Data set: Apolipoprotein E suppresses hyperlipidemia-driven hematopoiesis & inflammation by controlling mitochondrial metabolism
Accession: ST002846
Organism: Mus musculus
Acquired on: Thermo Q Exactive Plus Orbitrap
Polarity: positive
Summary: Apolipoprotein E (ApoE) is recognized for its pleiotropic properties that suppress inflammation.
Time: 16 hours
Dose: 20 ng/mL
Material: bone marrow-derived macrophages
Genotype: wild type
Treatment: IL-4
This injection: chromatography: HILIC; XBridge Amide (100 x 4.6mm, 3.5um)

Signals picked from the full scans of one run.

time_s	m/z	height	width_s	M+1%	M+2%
264	169.1262	3.7e5	39	-	-
264	69.0448	2.8e5	56	-	-
264	150.1124	1.9e5	56	-	-
264	113.1072	1.7e5	54	-	-
264	162.0085	9.9e4	44	-	-
264	174.1487	9.1e4	57	-	-
264	151.1025	7.5e4	17	-	-
265	282.1908	4.3e5	47	-	-
265	238.1647	3.2e5	57	-	-
265	239.0678	2.5e5	42	-	-
265	259.1650	2.1e5	42	-	-
265	194.1175	1.4e5	64	-	-
265	127.0726	1.3e5	59	-	-
265	223.1537	9.6e4	49	-	-
265	187.0614	9.5e4	44	-	-
265	271.1532	9.0e4	92	-	-
265	257.1381	8.8e4	46	-	-
265	368.2274	7.2e4	15	-	-
267	404.2062	6.0e5	117	27	-
267	224.1855	5.3e5	110	-	-
267	262.1647	4.4e5	51	-	-
267	230.1749	2.4e5	49	-	-
267	126.0773	2.2e5	66	-	-
267	302.1960	1.7e5	56	-	-
267	96.0556	1.5e5	98	-	-
267	394.8467	1.5e5	52	-	-
267	111.0916	1.4e5	93	-	-
267	248.1491	1.4e5	42	-	-
267	123.0916	1.3e5	103	-	-
267	98.0712	1.1e5	112	-	-
267	230.1390	8.3e4	49	-	-
267	283.1894	8.1e4	54	-	-
267	65.0193	7.2e4	15	-	-
267	136.0869	7.0e4	88	-	-
269	207.1590	4.7e5	110	-	-
269	253.0835	3.8e5	51	-	-
269	325.8433	3.8e5	57	-	-
269	211.1326	2.6e5	47	-	-
269	387.1796	2.3e5	108	-	-
269	410.8208	2.0e5	56	-	-
269	298.1856	1.5e5	51	-	-
269	267.1566	1.4e5	56	-	-
269	100.1120	1.3e5	112	-	-
269	195.1373	1.3e5	44	-	-
269	115.0865	1.2e5	112	-	-
269	185.1171	1.2e5	46	-	-
269	304.0608	1.1e5	62	-	-
269	193.1182	1.0e5	42	-	-
269	276.2166	1.0e5	49	-	-
269	511.7723	9.2e4	47	-	-
269	255.0628	9.1e4	44	-	-
269	144.1018	8.0e4	64	-	-
269	136.0968	7.8e4	44	-	-
269	119.0896	7.3e4	105	-	-
269	243.0992	7.0e4	92	-	-
270	186.0579	1.3e6	51	-	-
270	247.1665	9.2e5	98	-	-
270	116.0706	7.4e5	119	-	-
270	244.1905	7.2e5	47	-	-
270	246.1698	6.1e5	47	13	-
270	130.0862	5.5e5	46	-	-
270	229.1433	4.5e5	49	-	-
270	201.1120	4.3e5	34	-	-
270	309.8694	3.5e5	59	-	-
270	268.1483	3.3e5	44	-	-
270	272.1855	2.5e5	47	-	-
270	226.1799	2.3e5	46	-	-
270	237.1095	2.1e5	93	-	-
270	184.1807	2.0e5	61	-	-
270	260.1492	1.9e5	44	-	-
270	316.2113	1.6e5	61	-	-
270	209.1031	1.6e5	39	-	-
270	393.2853	1.5e5	61	-	-
270	324.1578	1.4e5	54	-	-
270	341.8171	1.3e5	52	-	-
270	84.0570	1.3e5	12	-	-
270	218.1749	1.2e5	46	-	-
270	126.0548	1.1e5	57	-	-
270	375.0978	1.0e5	54	-	-
270	155.1065	9.3e4	42	-	-
270	279.0930	9.2e4	95	-	-
270	280.1209	9.1e4	47	-	-
270	327.8412	9.1e4	47	-	-
270	212.1638	8.9e4	41	-	-
270	308.1156	8.8e4	64	-	-
270	290.1053	7.5e4	78	-	-
270	167.1065	7.0e4	35	-	-
272	215.1277	5.8e5	42	14	-
272	218.1385	5.1e5	36	-	-
272	175.1076	2.9e5	47	-	-
272	166.0862	1.7e5	97	-	-
272	172.1330	1.4e5	49	-	-
272	290.1596	1.3e5	49	-	-
272	83.0576	1.2e5	51	-	-
272	276.1439	1.2e5	56	-	-
272	190.1073	1.1e5	46	-	-
272	381.1681	9.5e4	59	-	-
272	209.1532	9.3e4	32	-	-
272	183.1017	9.3e4	34	-	-
272	234.1334	9.3e4	37	-	-
272	250.0932	8.8e4	35	-	-
272	263.1682	7.2e4	34	-	-
272	359.1238	7.1e4	29	-	-
274	122.0713	1.5e5	91	-	-
276	110.0712	2.2e5	83	-	-
276	134.0712	1.6e5	107	-	-
276	112.0617	1.5e5	31	-	-
276	194.1386	1.4e5	62	-	-
276	192.9442	1.1e5	57	-	-
276	221.1380	8.8e4	36	-	-
277	139.9146	1.6e6	66	-	-
277	90.0549	1.4e6	120	-	-
277	123.9407	1.0e6	66	-	-
277	224.8920	6.5e5	62	-	-
277	208.9182	4.2e5	59	-	-
277	240.8659	4.1e5	59	-	-
277	86.0964	2.6e5	119	-	-
277	141.9127	2.3e5	66	-	-
277	227.1639	2.1e5	51	-	-
277	106.0862	2.1e5	52	-	-
277	123.0844	1.5e5	57	-	-
277	364.1417	1.5e5	54	-	-
277	221.0166	1.5e5	29	-	-
277	312.1552	1.4e5	54	-	-
277	131.0814	1.3e5	64	-	-
277	96.0637	1.1e5	112	-	-
277	360.2230	1.0e5	39	-	-
277	80.0494	1.0e5	115	-	-
277	226.8901	1.0e5	59	-	-
277	310.2220	1.0e5	54	-	-
277	231.1588	9.8e4	41	-	-
277	255.1952	8.9e4	56	-	-
277	296.1157	8.5e4	32	-	-
277	226.1071	8.4e4	22	-	-
277	113.0709	8.3e4	49	-	-
277	239.1859	8.2e4	43	-	-
277	188.0916	7.9e4	37	-	-
277	179.1065	7.5e4	34	-	-
279	118.0862	1.3e6	117	-	-
279	84.0637	8.1e5	117	-	-
279	79.0291	5.9e5	113	-	-
279	232.1541	4.8e5	44	-	-
279	274.2011	4.3e5	52	-	-
279	337.1419	3.7e5	51	-	-
279	310.1310	3.4e5	51	-	-
279	67.0418	3.2e5	110	-	-
279	114.0662	3.1e5	110	-	-
279	266.1053	2.7e5	51	-	-
279	148.9933	2.7e5	66	-	-
279	418.0580	2.4e5	36	-	-
279	189.0575	2.4e5	25	-	-
279	274.1646	2.3e5	49	-	-
279	197.1171	2.3e5	39	-	-
279	223.0937	1.7e5	41	-	-
279	199.1076	1.5e5	115	-	-
279	445.2326	1.4e5	66	-	-
279	225.1483	1.4e5	51	-	-
279	422.1947	1.4e5	56	-	-
279	158.0810	1.2e5	36	-	-
279	245.1938	1.1e5	44	-	-
279	297.1458	1.1e5	52	-	-
279	238.0427	1.0e5	34	-	-
279	318.1906	9.9e4	49	-	-
279	360.2013	9.6e4	44	-	-
279	280.1752	8.7e4	46	-	-
279	227.1277	7.4e4	22	-	-
279	76.0393	7.1e4	97	-	-
281	128.0705	1.8e5	108	-	-
281	293.8956	1.7e5	54	-	-
281	420.0557	1.5e5	36	-	-
281	165.1132	1.3e5	100	-	-
281	298.0414	1.0e5	27	-	-
281	242.8641	8.9e4	62	-	-
281	258.1699	8.0e4	54	-	-
281	211.0122	7.5e4	51	-	-
281	246.1335	7.3e4	36	-	-
281	332.2062	7.0e4	22	-	-
282	426.7947	1.4e5	56	-	-
282	276.1803	1.3e5	52	-	-
282	331.0606	1.2e5	98	-	-
282	260.1603	1.1e5	44	-	-
282	187.1263	1.1e5	120	-	-
282	249.1344	9.8e4	59	-	-
282	304.2477	9.6e4	49	-	-
282	275.0945	9.1e4	39	-	-
282	442.9907	9.0e4	27	-	-
282	281.0785	9.0e4	42	-	-
282	293.1049	7.9e4	25	-	-
284	172.0966	6.0e5	39	-	-
284	260.1855	4.0e5	56	-	-
284	243.1337	3.2e5	42	-	-
284	213.1482	2.8e5	32	-	-
284	155.0701	2.3e5	41	-	-
284	296.0432	2.2e5	29	-	-
284	241.1794	2.2e5	57	-	-
284	111.0552	2.2e5	42	-	-
284	440.9934	1.8e5	29	-	-
284	255.1589	1.7e5	51	-	-
284	355.0630	1.5e5	22	-	-
284	269.1147	1.5e5	32	-	-
284	239.1651	1.4e5	29	-	-
284	245.1745	1.3e5	52	-	-
284	199.1804	1.2e5	113	-	-
284	202.1072	1.1e5	47	-	-
284	269.2108	1.1e5	49	-	-
284	293.1901	8.2e4	17	-	-
284	374.3623	7.9e4	54	-	-
284	248.1854	7.8e4	24	-	-
284	324.1468	7.7e4	41	-	-
284	159.0764	7.5e4	19	-	-
284	325.1768	7.0e4	17	-	-
284	212.1283	7.0e4	17	-	-
286	107.9667	3.5e5	62	-	-
286	228.1956	1.8e5	46	-	-
286	84.0574	1.3e5	83	-	-
286	241.1432	1.0e5	42	-	-
286	154.0861	9.9e4	64	-	-
286	324.2009	7.6e4	44	-	-
289	125.9388	7.7e4	58	-	-
291	94.0525	2.9e5	113	-	-
291	164.9672	1.4e5	68	-	-
291	216.1593	1.2e5	34	-	-
291	314.1707	7.9e4	44	-	-
291	281.1354	7.5e4	22	-	-
293	351.1576	3.7e5	56	-	-
293	346.3311	3.2e5	66	21	-
293	393.1580	2.7e5	52	-	-
293	210.0524	1.9e5	52	-	-
293	301.1866	1.8e5	66	-	-
293	253.1408	1.8e5	44	-	-
293	161.0920	1.8e5	41	-	-
293	83.0628	1.4e5	27	-	-
293	359.2536	1.3e5	36	-	-
293	281.1721	1.2e5	85	-	-
293	248.1698	1.1e5	90	-	-
293	343.2222	1.0e5	59	-	-
293	290.2323	8.2e4	49	-	-
293	251.2116	8.1e4	73	-	-
293	315.0869	7.1e4	71	-	-
293	295.1512	7.1e4	65	-	-
294	482.0200	4.4e5	37	14	59
294	301.1755	1.8e5	57	-	-
294	135.0664	1.2e5	66	-	-
294	194.0785	1.1e5	95	-	-
294	317.2065	1.0e5	47	-	-
294	345.2013	9.5e4	54	-	-
294	273.2058	8.2e4	57	-	-
294	207.1240	7.9e4	63	-	-
294	144.0655	7.7e4	46	-	-
296	120.0556	2.1e5	112	-	-
296	125.0821	1.8e5	102	-	-
296	111.0665	1.6e5	102	-	-
296	109.0760	1.3e5	103	-	-
296	285.2897	1.2e5	29	-	-
296	149.0822	9.3e4	92	-	-
296	758.5666	8.9e4	51	-	-
298	357.2379	1.1e5	20	-	-
298	662.1340	1.0e5	29	-	-
298	239.1628	7.1e4	41	-	-
301	786.5982	1.1e5	46	-	-
301	808.5828	9.0e4	53	55	-
301	761.5858	8.6e4	44	-	-
303	170.0725	1.6e5	15	-	-
303	170.0877	9.1e4	14	-	-
303	365.1566	7.6e4	39	-	-
303	83.0637	7.4e4	54	-	-
303	349.1832	7.4e4	29	-	-
304	782.5668	1.6e5	34	68	-
304	170.0737	1.5e5	21	-	-
304	409.1830	9.1e4	32	-	-
304	810.5972	8.0e4	39	-	-
306	152.0706	9.1e5	19	8	-
306	760.5824	2.0e5	27	-	-
306	134.0600	1.6e5	22	-	-
306	83.0629	1.3e5	61	-	-
306	732.5519	1.2e5	34	46	-
306	724.5256	7.7e4	29	-	-
308	108.0681	2.6e5	113	-	-
308	170.0752	2.0e5	19	-	-
315	266.1727	1.4e5	49	-	-
315	400.3417	7.2e4	31	-	-
316	133.0760	7.6e4	83	-	-
318	331.1725	8.8e4	58	-	-
320	245.0995	2.0e5	41	-	-
320	373.0614	1.8e5	24	-	-
320	357.0874	1.5e5	26	-	-
320	836.5411	7.9e4	12	-	-
322	233.0550	4.9e5	27	-	-
322	281.0896	3.5e5	87	-	-
322	329.3159	3.4e5	15	22	-
322	217.0810	3.2e5	29	11	-
322	343.2952	2.2e5	17	-	-
322	249.0290	1.8e5	29	-	-
322	838.5558	8.9e4	12	-	-
322	323.1824	8.6e4	58	-	-
322	812.5416	6.9e4	12	-	-
323	81.9878	4.0e5	73	-	-
323	156.8452	1.9e5	37	-	-
323	150.0550	1.1e5	32	-	-
325	168.0655	5.7e5	29	7	-
325	158.8431	2.0e5	39	-	-
325	142.8692	1.7e5	37	-	-
325	140.8712	1.6e5	36	-	-
325	289.0332	7.5e4	41	-	-
327	112.8957	2.8e5	53	-	-
327	288.0872	7.8e4	65	-	-
328	146.0188	4.2e5	53	-	-
328	524.3709	2.6e5	10	25	-
328	265.1159	1.9e5	71	-	-
328	203.0654	1.6e5	37	-	-
328	475.3251	1.4e5	39	35	-
328	235.0133	1.0e5	36	-	-
328	148.0868	9.7e4	103	-	-
328	544.3393	7.0e4	8	-	-
330	120.9662	1.1e6	46	-	-
330	287.1464	3.6e5	32	13	-
330	219.0393	2.5e5	36	-	-
330	246.2063	2.1e5	43	15	-
330	218.9431	2.1e5	44	-	-
330	522.3555	1.2e5	12	-	-
330	114.8927	8.3e4	53	-	-
332	202.1687	1.8e5	19	-	-
332	202.1928	7.9e4	17	-	-
333	301.2848	1.6e6	14	15	-
333	496.3396	4.8e5	10	29	-
333	202.1704	2.5e5	17	-	-
333	331.2044	1.2e5	15	-	-
333	251.0775	1.2e5	48	-	-
333	438.2975	8.5e4	12	-	-
335	138.9383	1.5e5	49	-	-
335	237.9789	1.5e5	46	-	-
335	172.1525	1.5e5	24	-	-
335	206.0273	1.2e5	44	-	-
335	265.1645	1.1e5	37	-	-
335	219.0966	1.1e5	37	-	-
335	202.1880	1.1e5	17	-	-
335	247.0342	8.1e4	29	-	-
335	402.0975	7.1e4	85	-	-
337	136.9402	9.3e5	46	-	-
337	97.0760	2.7e5	34	-	-
337	202.9692	2.6e5	44	-	-
337	186.9953	1.9e5	43	-	-
337	166.0513	1.5e5	46	-	-
337	235.0707	1.4e5	44	-	-
337	205.0237	1.1e5	37	-	-
337	482.3241	9.6e4	8	-	-
338	104.9923	1.1e6	44	-	-
338	202.1900	2.1e5	19	-	-
338	502.2926	1.9e5	10	-	-
338	80.9479	1.2e5	44	-	-
338	122.9643	9.9e4	43	-	-
338	189.0494	7.4e4	22	-	-
340	171.1492	1.7e6	27	-	-
340	222.0050	3.1e5	36	-	-
340	199.9990	2.4e5	117	-	-
340	167.0485	2.1e5	46	-	-
342	165.0509	1.6e6	58	-	-
342	160.1332	1.4e6	14	8	-
342	199.0012	8.7e5	68	-	-
342	200.9966	3.1e5	68	-	-
342	140.0017	2.3e5	48	-	-
342	202.1723	2.2e5	15	19	-
342	211.1188	1.5e5	29	-	-
342	158.1651	1.2e5	73	-	-
342	273.2535	7.2e4	22	-	-
344	168.0961	2.4e5	22	-	-
345	95.0604	1.5e6	15	-	-
345	184.0567	1.5e5	19	-	-
345	200.0342	1.4e5	26	-	-
345	691.9332	1.1e5	14	46	-
345	752.5935	7.1e4	19	-	-
347	661.1940	4.5e5	14	-	-
347	666.0864	3.3e5	12	-	-
347	651.4113	2.7e5	10	-	-
347	641.5160	2.4e5	10	-	-
347	708.5688	2.0e5	10	-	-
347	636.8457	2.0e5	8	-	-
347	636.6244	1.9e5	8	-	-
347	680.9279	1.8e5	10	59	-
347	719.4515	1.7e5	7	-	-
347	730.4555	1.7e5	10	-	-
347	697.6893	1.6e5	7	-	-
347	703.1898	1.6e5	7	-	-
347	724.9516	1.6e5	10	55	-
347	730.7063	1.5e5	9	-	-
347	686.5565	1.5e5	7	-	-
347	651.1885	1.5e5	9	130	-
347	700.5516	1.5e5	12	-	-
347	702.9397	1.5e5	10	-	-
347	661.4171	1.4e5	12	-	-
347	692.0584	1.3e5	8	-	-
347	709.8890	1.3e5	9	144	-
347	626.9518	1.2e5	10	-	-
347	697.9374	1.2e5	7	-	-
347	670.0475	1.2e5	8	-	-
347	708.6933	1.1e5	10	-	-
347	675.4265	1.1e5	8	-	-
347	631.6194	1.1e5	10	133	-
347	713.9447	1.0e5	15	-	-
347	708.4443	1.0e5	17	-	-
